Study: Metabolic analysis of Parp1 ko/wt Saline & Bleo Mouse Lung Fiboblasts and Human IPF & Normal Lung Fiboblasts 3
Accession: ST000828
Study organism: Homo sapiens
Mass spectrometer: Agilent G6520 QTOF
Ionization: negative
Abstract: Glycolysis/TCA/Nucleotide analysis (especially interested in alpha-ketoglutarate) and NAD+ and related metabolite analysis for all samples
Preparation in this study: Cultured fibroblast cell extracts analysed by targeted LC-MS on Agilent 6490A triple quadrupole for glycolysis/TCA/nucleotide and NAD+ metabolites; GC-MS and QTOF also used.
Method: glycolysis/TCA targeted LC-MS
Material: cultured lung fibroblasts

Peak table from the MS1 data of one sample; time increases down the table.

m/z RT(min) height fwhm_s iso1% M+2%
188.042 4.71 9.2e2 7 - -
212.087 4.73 1.2e3 41 - -
208.069 4.73 1.1e3 21 - -
321.215 4.73 7.4e2 8 - -
342.161 4.75 8.3e2 12 - -
291.214 4.75 6.8e2 8 - -
295.158 4.75 6.4e2 13 - -
422.233 4.76 7.4e2 4 - -
193.054 4.78 1.6e3 10 - -
511.304 4.78 8.7e2 8 - -
352.219 4.78 7.2e2 21 - -
1176.234 4.80 1.1e3 72 - -
513.225 4.80 8.9e2 21 - -
169.070 4.80 8.1e2 29 - -
982.291 4.80 6.4e2 7 - -
861.548 4.80 6.2e2 26 - -
225.180 4.80 6.2e2 7 - -
244.068 4.80 6.0e2 21 - -
241.077 4.81 1.0e3 18 - -
309.275 4.81 7.5e2 22 - -
347.259 4.81 7.5e2 12 - -
150.053 4.83 1.7e3 14 - -
353.212 4.83 9.1e2 20 - -
959.479 4.83 7.8e2 19 - -
387.182 4.83 7.7e2 13 - -
223.021 4.83 7.0e2 8 - -
230.992 4.83 6.6e2 11 - -
833.514 4.83 6.5e2 30 - -
807.984 4.85 1.2e3 7 - -
317.221 4.85 1.1e3 9 - -
347.006 4.85 8.7e2 11 - -
330.247 4.86 1.6e3 11 - -
225.077 4.86 1.1e3 8 - -
345.239 4.86 8.4e2 11 - -
433.280 4.88 1.2e3 25 - -
273.116 4.88 7.9e2 10 - -
221.014 4.88 7.5e2 15 - -
593.977 4.88 5.9e2 17 - -
298.247 4.90 9.8e2 26 - -
218.029 4.90 8.1e2 6 - -
349.205 4.90 7.4e2 27 - -
228.066 4.90 6.9e2 19 - -
335.222 4.90 6.4e2 9 - -
153.031 4.91 1.1e3 20 - -
225.073 4.93 1.4e3 28 - -
172.959 4.93 9.6e2 9 - -
513.214 4.93 9.1e2 7 - -
151.055 4.95 1.1e3 14 - -
343.226 4.96 7.9e2 32 - -
125.022 4.96 7.6e2 15 - -
345.243 4.98 8.9e2 21 - -
273.119 4.98 7.2e2 17 - -
259.098 4.98 6.2e2 32 - -
533.284 5.00 1.5e3 41 - -
150.050 5.01 1.7e3 31 - -
511.303 5.01 1.4e3 9 - -
559.301 5.01 1.3e3 36 - -
172.956 5.01 1.2e3 19 - -
229.205 5.01 8.6e2 8 - -
283.413 5.01 7.1e2 17 - -
347.254 5.01 6.1e2 7 - -
1036.062 5.01 5.9e2 33 - -
872.565 5.03 1.2e3 25 - -
447.132 5.05 1.3e3 38 - -
307.259 5.05 7.3e2 10 - -
172.986 5.05 7.2e2 9 - -
343.230 5.05 6.2e2 18 - -
532.274 5.08 1.6e3 35 - -
387.175 5.08 8.9e2 19 - -
345.239 5.08 8.2e2 11 - -
188.029 5.08 7.4e2 10 - -
152.038 5.08 7.0e2 21 - -
247.171 5.08 6.2e2 24 - -
279.152 5.10 7.5e2 7 - -
298.999 5.11 9.6e2 15 - -
223.019 5.13 7.7e2 13 - -
484.278 5.13 7.4e2 35 - -
209.068 5.13 6.0e2 32 - -
129.053 5.13 6.0e2 7 - -
529.256 5.15 1.1e3 36 39 -
335.229 5.15 1.1e3 25 - -
387.181 5.15 9.4e2 11 - -
337.231 5.15 7.5e2 17 - -
201.034 5.15 6.4e2 8 - -
239.201 5.16 1.6e3 20 - -
153.029 5.16 1.2e3 29 - -
297.145 5.16 9.9e2 18 - -
221.012 5.16 7.4e2 8 - -
323.186 5.16 7.0e2 24 - -
226.184 5.16 6.3e2 8 - -
128.034 5.18 1.0e3 69 - -
223.168 5.18 8.5e2 15 - -
481.262 5.20 1.3e3 8 - -
483.176 5.20 1.3e3 43 - -
271.085 5.20 1.2e3 13 - -
195.139 5.20 8.0e2 12 - -
275.050 5.20 6.6e2 19 - -
152.933 5.20 6.5e2 57 - -
181.063 5.21 1.4e3 14 - -
339.202 5.21 1.3e3 12 - -
780.026 5.21 1.1e3 202 - -
117.016 5.21 1.0e3 21 - -
603.956 5.21 9.1e2 19 - -
367.105 5.21 9.0e2 36 - -
978.985 5.21 9.0e2 7 - -
181.007 5.21 8.1e2 14 - -
884.007 5.21 7.3e2 25 - -
959.466 5.21 6.9e2 13 - -
984.982 5.21 6.8e2 8 - -
179.176 5.23 1.1e3 96 - -
241.075 5.25 6.8e2 15 - -
433.322 5.25 6.7e2 6 - -
193.053 5.26 1.7e3 146 - -
325.186 5.26 1.2e3 13 - -
305.023 5.26 1.1e3 12 - -
129.089 5.26 1.1e3 12 - -
354.051 5.26 1.0e3 15 - -
274.053 5.26 6.2e2 7 - -
281.088 5.30 6.1e2 17 - -
421.112 5.31 1.3e3 63 - -
299.004 5.31 1.1e3 14 - -
897.017 5.31 1.0e3 68 - -
235.175 5.31 8.2e2 9 - -
294.117 5.33 9.7e2 8 - -
263.057 5.33 6.7e2 10 - -
150.933 5.35 9.0e2 52 - -
433.329 5.35 7.7e2 32 - -
481.963 5.35 7.1e2 58 - -
715.971 5.36 1.1e3 56 - -
508.275 5.36 1.0e3 33 - -
494.040 5.36 7.9e2 43 - -
214.187 5.36 6.5e2 31 - -
305.019 5.38 9.3e2 7 - -
174.992 5.38 9.2e2 66 - -
357.928 5.38 7.8e2 22 - -
982.299 5.38 7.4e2 9 - -
321.239 5.38 6.5e2 13 - -
221.064 5.40 9.3e2 39 - -
158.081 5.40 6.3e2 43 - -
151.043 5.41 1.7e3 21 - -
300.205 5.41 8.2e2 17 - -
340.989 5.41 7.3e2 17 - -
226.186 5.41 6.3e2 24 - -
286.103 5.41 6.0e2 31 - -
138.019 5.41 5.9e2 15 - -
177.040 5.43 7.3e2 12 - -
295.231 5.43 7.1e2 8 - -
223.024 5.43 7.0e2 14 - -
156.990 5.43 6.8e2 15 - -
354.051 5.45 1.2e3 13 - -
249.974 5.45 6.1e2 36 - -
235.179 5.46 9.9e2 91 - -
221.013 5.46 9.1e2 33 - -
242.218 5.46 8.5e2 13 - -
1034.988 5.46 6.9e2 71 - -
244.068 5.46 6.7e2 21 - -
275.054 5.46 6.4e2 7 - -
193.052 5.48 1.7e3 14 - -
150.044 5.48 9.5e2 10 - -
237.020 5.48 8.1e2 13 - -
188.022 5.48 7.0e2 18 - -
180.998 5.48 6.7e2 4 - -
136.891 5.50 1.6e3 175 - -
293.076 5.50 6.2e2 17 - -
150.936 5.51 7.0e2 14 - -
121.033 5.53 1.6e3 64 - -
92.927 5.53 1.0e3 142 - -
215.164 5.53 8.4e2 34 - -
675.212 5.53 8.3e2 37 - -
297.143 5.55 8.2e2 6 - -
271.229 5.55 7.1e2 39 - -
151.040 5.56 1.6e3 12 - -
269.232 5.56 1.2e3 5 - -
218.033 5.56 1.0e3 47 - -
335.233 5.56 9.6e2 25 - -
476.071 5.56 8.3e2 25 - -
478.067 5.56 6.2e2 23 - -
294.116 5.58 1.5e3 10 - -
181.061 5.58 1.2e3 27 - -
136.015 5.58 1.1e3 10 - -
183.005 5.58 9.4e2 59 - -
282.086 5.58 9.1e2 15 - -
244.071 5.58 7.3e2 18 - -
417.072 5.58 6.6e2 33 - -
774.539 5.58 6.2e2 7 - -
367.109 5.58 6.0e2 24 - -
481.258 5.60 1.7e3 40 - -
310.144 5.60 1.4e3 6 - -
305.246 5.60 1.2e3 20 - -
357.934 5.60 8.0e2 11 - -
248.041 5.60 6.7e2 22 - -
387.177 5.60 6.1e2 11 - -
112.984 5.63 1.1e3 21 - -
177.038 5.63 6.8e2 26 - -
115.071 5.65 1.7e3 23 - -
296.134 5.66 1.7e3 16 - -
305.022 5.66 9.6e2 10 - -
269.234 5.68 1.1e3 5 - -
228.202 5.68 1.0e3 11 - -
204.082 5.68 8.0e2 6 - -
142.020 5.68 6.2e2 30 - -
293.074 5.70 8.1e2 6 - -
271.086 5.70 6.4e2 13 - -
309.173 5.71 8.0e2 22 - -
347.010 5.71 7.8e2 55 - -
277.026 5.71 7.2e2 13 - -
151.046 5.73 1.2e3 9 - -
149.046 5.73 6.0e2 21 - -
115.074 5.75 1.6e3 6 - -
344.134 5.75 1.5e3 41 - -
1062.018 5.75 1.1e3 74 - -
179.177 5.75 9.6e2 21 - -
125.024 5.75 7.5e2 46 - -
295.226 5.75 7.1e2 30 - -
476.067 5.75 6.9e2 14 - -
311.164 5.76 1.1e3 13 - -
310.142 5.76 8.3e2 6 - -
994.027 5.76 6.3e2 62 - -
387.017 5.76 6.0e2 24 - -
357.928 5.78 6.7e2 8 - -
228.207 5.78 6.3e2 5 - -
305.018 5.80 9.9e2 17 - -
960.990 5.80 6.0e2 7 - -
146.082 5.81 8.7e2 18 - -
200.172 5.81 8.4e2 23 - -
294.116 5.85 1.0e3 7 - -
223.021 5.85 8.5e2 20 - -
198.073 5.85 6.5e2 30 - -
218.031 5.86 9.5e2 8 - -
223.027 5.86 7.0e2 15 - -
293.075 5.88 7.5e2 15 - -
297.244 5.88 7.3e2 8 - -
243.071 5.90 1.8e3 24 - -
181.061 5.90 9.5e2 22 - -
225.074 5.90 7.6e2 7 - -
494.043 5.90 6.9e2 16 - -
299.200 5.91 1.1e3 12 - -
150.936 5.91 7.1e2 12 - -
267.161 5.91 6.3e2 13 - -
311.168 5.93 1.1e3 32 - -
884.535 5.93 7.4e2 20 - -
263.055 5.93 6.9e2 21 - -
275.054 5.93 6.4e2 10 - -
115.074 5.96 1.5e3 37 - -
271.083 5.98 6.5e2 9 - -
298.999 6.00 7.7e2 8 - -
236.099 6.00 6.7e2 17 - -
158.124 6.00 6.1e2 27 - -
242.175 6.01 1.3e3 7 - -
151.049 6.01 8.2e2 25 - -
383.144 6.01 8.0e2 18 - -
757.979 6.01 6.5e2 110 - -
417.068 6.01 6.4e2 5 - -
377.084 6.03 1.0e3 90 - -
204.972 6.05 1.0e3 20 - -
377.088 6.05 9.4e2 20 - -
345.088 6.05 7.0e2 20 - -
218.031 6.05 6.0e2 7 - -
262.060 6.06 7.9e2 15 - -
265.148 6.06 7.7e2 31 - -
309.174 6.06 7.4e2 24 - -
166.075 6.06 6.5e2 23 - -
151.045 6.06 6.2e2 11 - -
347.009 6.08 8.3e2 11 - -
268.103 6.08 8.2e2 32 - -
176.990 6.10 9.7e2 16 - -
150.932 6.10 7.4e2 11 - -
271.086 6.10 7.3e2 27 - -
240.078 6.11 8.8e2 12 - -
305.025 6.13 1.1e3 4 - -
262.056 6.13 8.0e2 27 - -
286.103 6.15 6.6e2 15 - -
249.975 6.15 6.3e2 44 - -
482.279 6.16 6.0e2 18 - -
221.015 6.18 6.1e2 7 - -
263.052 6.20 8.6e2 8 - -
152.934 6.21 6.6e2 22 - -
177.040 6.21 6.5e2 12 - -
225.076 6.23 8.0e2 13 - -
209.092 6.25 1.4e3 22 - -
236.103 6.25 8.9e2 24 - -
246.072 6.25 6.9e2 22 - -
225.081 6.25 6.0e2 11 - -
185.154 6.26 1.7e3 80 - -
293.074 6.26 1.0e3 7 - -
357.931 6.26 6.8e2 11 - -
368.003 6.26 5.9e2 32 - -
242.171 6.28 1.0e3 16 - -
177.038 6.28 7.1e2 8 - -
329.150 6.31 1.0e3 50 - -
344.133 6.31 7.8e2 15 - -
282.252 6.31 6.6e2 39 - -
274.049 6.33 8.3e2 34 - -
294.176 6.35 1.0e3 47 - -
345.139 6.35 9.8e2 13 - -
318.091 6.35 7.5e2 19 - -
897.018 6.36 1.2e3 34 - -
1176.236 6.36 1.0e3 27 - -
223.023 6.36 1.0e3 7 - -
183.004 6.36 9.6e2 26 - -
884.007 6.36 8.1e2 13 - -
1034.984 6.36 7.2e2 10 - -
387.016 6.36 6.3e2 21 - -
213.019 6.38 6.2e2 17 - -
366.002 6.40 6.6e2 37 - -
299.254 6.41 8.5e2 10 - -
284.186 6.41 6.5e2 9 - -
149.048 6.43 6.2e2 10 - -
204.971 6.45 8.5e2 11 - -
152.929 6.45 7.3e2 14 - -
293.076 6.46 9.7e2 52 - -
263.052 6.46 9.6e2 21 - -
164.188 6.46 8.7e2 28 - -
305.026 6.46 8.5e2 8 - -
357.931 6.46 6.7e2 37 - -
969.006 6.46 6.1e2 31 - -
284.264 6.48 1.5e3 12 - -
269.246 6.48 8.3e2 13 - -
279.231 6.48 7.2e2 10 - -
213.184 6.48 6.5e2 12 - -
282.085 6.50 1.3e3 28 - -
214.093 6.50 7.6e2 11 - -
149.044 6.51 9.7e2 16 - -
421.170 6.51 7.4e2 20 - -
347.008 6.51 7.1e2 33 - -
154.946 6.53 9.8e2 64 - -
135.891 6.53 6.4e2 12 - -
209.092 6.56 1.5e3 9 - -
183.006 6.56 7.7e2 17 - -
262.053 6.56 6.0e2 5 - -
420.115 6.58 8.2e2 7 - -
311.169 6.58 8.1e2 40 - -
121.032 6.60 1.2e3 30 - -
271.088 6.60 8.8e2 11 - -
225.079 6.60 6.3e2 24 - -
223.023 6.60 6.1e2 6 - -
138.019 6.61 1.3e3 40 - -
225.076 6.61 6.6e2 8 - -
177.040 6.61 6.6e2 11 - -
269.242 6.61 6.6e2 7 - -
228.201 6.61 6.1e2 14 - -
317.117 6.63 1.1e3 35 - -
279.233 6.63 6.1e2 7 - -
248.042 6.65 9.9e2 58 - -
158.123 6.65 7.3e2 14 - -
180.050 6.66 6.8e2 12 - -
149.046 6.70 9.2e2 36 - -
158.080 6.70 8.9e2 15 - -
481.960 6.70 7.2e2 62 - -
150.040 6.70 6.9e2 26 - -
150.036 6.71 6.0e2 13 - -
199.008 6.75 1.1e3 21 - -
274.053 6.75 7.3e2 15 - -
366.006 6.75 6.5e2 8 - -
299.000 6.76 9.1e2 27 - -
94.924 6.76 7.1e2 58 - -
249.975 6.78 6.0e2 11 - -
152.933 6.80 8.6e2 24 - -
242.216 6.80 6.4e2 8 - -
265.145 6.80 6.2e2 22 - -
1005.008 6.80 6.1e2 44 - -
935.964 6.81 8.3e2 5 - -
469.944 6.81 7.7e2 31 - -
262.059 6.81 7.0e2 14 - -
994.025 6.81 6.6e2 18 - -
377.084 6.81 6.4e2 11 - -
150.002 6.81 6.0e2 6 - -
985.005 6.81 6.0e2 24 - -
253.129 6.83 8.6e2 21 - -
213.184 6.83 6.5e2 10 - -
209.090 6.85 1.6e3 12 - -
177.043 6.85 7.7e2 11 - -
183.002 6.86 8.6e2 17 - -
129.091 6.88 1.1e3 28 - -
150.040 6.88 7.5e2 7 - -
340.991 6.88 6.1e2 11 - -
242.175 6.90 8.9e2 8 - -
180.045 6.91 6.2e2 18 - -
305.020 6.93 1.0e3 33 - -
223.020 6.93 9.7e2 42 - -
347.010 6.93 9.0e2 23 - -
1034.989 6.95 7.7e2 51 - -
269.244 6.95 7.4e2 19 - -
339.027 6.95 5.9e2 8 - -
271.084 6.96 8.0e2 22 - -
235.178 6.98 9.3e2 29 - -
211.064 7.00 6.1e2 9 - -
351.225 7.01 6.6e2 23 - -
197.060 7.01 6.2e2 10 - -
345.089 7.03 6.0e2 10 - -
227.202 7.06 1.5e3 14 - -
174.991 7.06 1.1e3 19 - -
351.219 7.06 5.9e2 17 - -
208.071 7.10 1.3e3 172 - -
242.171 7.10 7.8e2 6 - -
223.024 7.10 6.1e2 16 - -
121.031 7.11 1.4e3 11 - -
279.232 7.11 7.1e2 21 - -
1008.004 7.13 1.3e3 196 - -
274.052 7.13 9.4e2 53 - -
